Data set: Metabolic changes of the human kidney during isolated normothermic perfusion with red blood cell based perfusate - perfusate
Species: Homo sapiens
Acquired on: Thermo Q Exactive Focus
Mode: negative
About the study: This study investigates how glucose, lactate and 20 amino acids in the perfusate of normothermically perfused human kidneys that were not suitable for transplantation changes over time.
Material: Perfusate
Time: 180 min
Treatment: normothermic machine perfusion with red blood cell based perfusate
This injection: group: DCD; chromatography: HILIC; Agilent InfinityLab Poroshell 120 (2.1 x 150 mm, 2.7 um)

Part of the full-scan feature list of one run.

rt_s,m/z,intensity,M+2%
878,125.900,4.0e4,-
878,172.088,3.0e4,-
878,175.020,1.7e5,-
878,119.070,4.9e4,-
880,119.069,5.2e4,-
880,111.009,5.7e4,-
881,78.958,2.1e5,-
881,92.034,2.8e5,-
882,88.040,6.8e4,-
882,583.974,5.2e4,-
882,174.907,3.5e4,-
883,174.892,1.4e5,-
883,76.970,6.0e4,-
885,78.958,2.1e5,-
885,119.070,4.7e4,-
885,174.898,8.0e4,-
886,175.018,2.0e5,-
886,88.988,1.7e5,-
887,78.958,1.9e5,-
887,96.977,7.5e4,-
887,111.009,5.7e4,-
888,92.034,2.7e5,-
888,175.015,6.7e4,-
889,175.006,4.1e4,-
892,78.958,2.0e5,-
893,174.907,3.4e4,-
894,111.009,5.5e4,-
895,174.893,1.7e5,-
895,96.977,8.2e4,-
895,76.970,6.2e4,-
895,196.903,2.9e4,-
896,159.077,3.1e4,-
897,174.897,1.2e5,-
899,175.020,1.6e5,-
901,96.977,6.9e4,-
901,125.900,3.5e4,-
902,76.970,5.7e4,-
902,175.005,4.0e4,-
902,174.907,3.7e4,-
902,196.903,3.4e4,-
903,115.007,2.0e5,-
903,78.958,1.9e5,-
903,105.019,1.2e5,-
906,111.009,6.2e4,-
906,119.070,4.9e4,-
906,96.977,7.2e4,-
906,174.908,3.3e4,-
908,76.970,5.9e4,-
909,78.958,2.0e5,-
909,115.007,2.2e5,-
910,125.900,3.0e4,-
911,159.077,3.1e4,-
912,76.970,6.4e4,-
912,196.903,3.1e4,-
912,175.005,3.6e4,-
914,174.893,1.5e5,-
914,131.071,5.6e4,-
915,78.958,1.9e5,-
916,254.931,3.0e4,-
918,174.894,1.9e5,-
919,140.986,8.0e4,-
919,143.035,3.2e4,-
920,115.007,2.2e5,-
920,119.069,5.7e4,-
923,78.958,1.8e5,-
924,196.903,3.5e4,-
925,78.958,1.9e5,-
925,118.999,5.1e4,-
926,224.096,6.2e4,-
926,175.005,3.7e4,-
926,125.900,3.6e4,-
927,125.900,4.3e4,-
928,76.970,6.2e4,-
928,196.903,3.4e4,-
929,84.009,4.1e4,-
930,272.888,1.4e5,-
930,174.899,5.5e4,-
930,76.970,5.3e4,-
930,119.069,5.3e4,-
930,78.958,1.7e5,-
932,159.077,2.9e4,-
932,76.970,6.1e4,-
933,78.958,1.6e5,-
933,113.024,2.9e4,-
933,125.900,3.3e4,-
935,78.958,1.6e5,-
935,156.895,3.2e4,-
936,151.040,3.9e4,-
937,174.893,1.6e5,-
938,78.958,1.8e5,-
938,434.832,3.8e4,-
942,174.907,3.4e4,-
943,358.906,5.0e4,-
943,185.154,3.3e4,-
943,76.970,6.3e4,-
944,78.958,1.8e5,-
945,116.071,5.5e4,-
945,196.903,3.7e4,-
946,174.892,1.3e5,-
946,125.900,3.9e4,-
947,78.958,1.7e5,-
947,76.970,6.0e4,-
948,78.958,1.7e5,-
948,175.019,1.7e5,-
949,125.900,3.1e4,-
949,78.959,1.1e5,-
950,88.040,8.3e4,-
951,76.970,5.7e4,-
951,84.009,4.4e4,-
951,176.064,3.0e4,-
952,174.895,1.7e5,-
952,196.903,4.4e4,-
954,174.892,1.2e5,-
954,76.970,6.4e4,-
955,78.958,1.7e5,-
956,78.959,1.2e5,-
956,125.900,3.3e4,-
957,174.892,1.3e5,-
957,131.071,6.1e4,-
957,174.908,3.4e4,-
957,125.900,3.1e4,-
958,185.140,7.5e4,-
959,115.007,2.2e5,-
959,119.069,5.5e4,-
960,140.120,6.3e4,-
960,183.130,1.7e5,-
961,174.892,1.1e5,-
961,78.958,1.6e5,-
961,272.882,3.4e4,-
963,115.040,1.2e5,-
963,174.898,5.8e4,-
964,175.016,1.4e5,-
965,76.970,6.0e4,-
966,250.145,6.5e4,-
966,125.900,3.2e4,-
966,76.970,6.1e4,-
966,174.909,3.9e4,-
966,175.005,3.5e4,-
967,174.892,1.2e5,-
967,96.977,9.6e4,-
969,174.892,1.3e5,-
970,111.009,6.9e4,-
970,125.900,3.2e4,-
972,175.006,2.9e4,-
973,78.958,1.7e5,-
973,174.892,1.2e5,-
973,174.906,3.4e4,-
973,115.007,2.0e5,-
974,78.959,9.2e4,-
974,119.070,6.0e4,-
975,174.893,1.3e5,-
976,76.970,6.9e4,-
976,118.999,5.0e4,-
977,78.958,1.8e5,-
977,125.900,3.0e4,-
978,101.024,1.3e5,-
979,115.007,1.8e5,-
980,117.056,3.6e4,-
981,76.970,6.3e4,-
983,175.019,1.6e5,-
983,78.958,1.5e5,-
983,174.892,1.1e5,-
984,174.899,5.8e4,-
985,76.970,6.7e4,-
985,125.900,3.4e4,-
986,119.070,6.0e4,-
987,159.077,3.1e4,-
987,125.900,3.1e4,-
988,234.975,9.1e4,-
988,78.958,1.6e5,-
988,175.017,1.3e5,-
990,78.958,1.7e5,-
990,175.018,1.5e5,-
991,119.070,5.3e4,-
991,76.970,6.3e4,-
993,78.958,1.6e5,-
994,174.896,1.4e5,-
994,136.991,6.4e4,-
994,76.970,6.8e4,-
995,78.958,1.6e5,-
995,119.001,5.5e4,-
996,125.900,3.2e4,-
997,175.018,1.5e5,-
997,119.069,5.6e4,-
998,174.893,1.5e5,-
999,175.020,8.9e4,-
999,119.071,3.3e4,-
999,78.958,1.6e5,-
999,76.970,5.6e4,-
1000,78.958,1.1e5,-
1000,125.900,3.0e4,-
1000,159.077,3.0e4,-
1002,76.970,6.8e4,-
1003,136.991,6.2e4,-
1003,175.019,1.3e5,-
1003,74.033,4.9e4,-
1003,174.896,1.1e5,-
1003,119.001,3.9e4,-
1004,228.009,3.2e4,-
1004,125.900,3.6e4,-
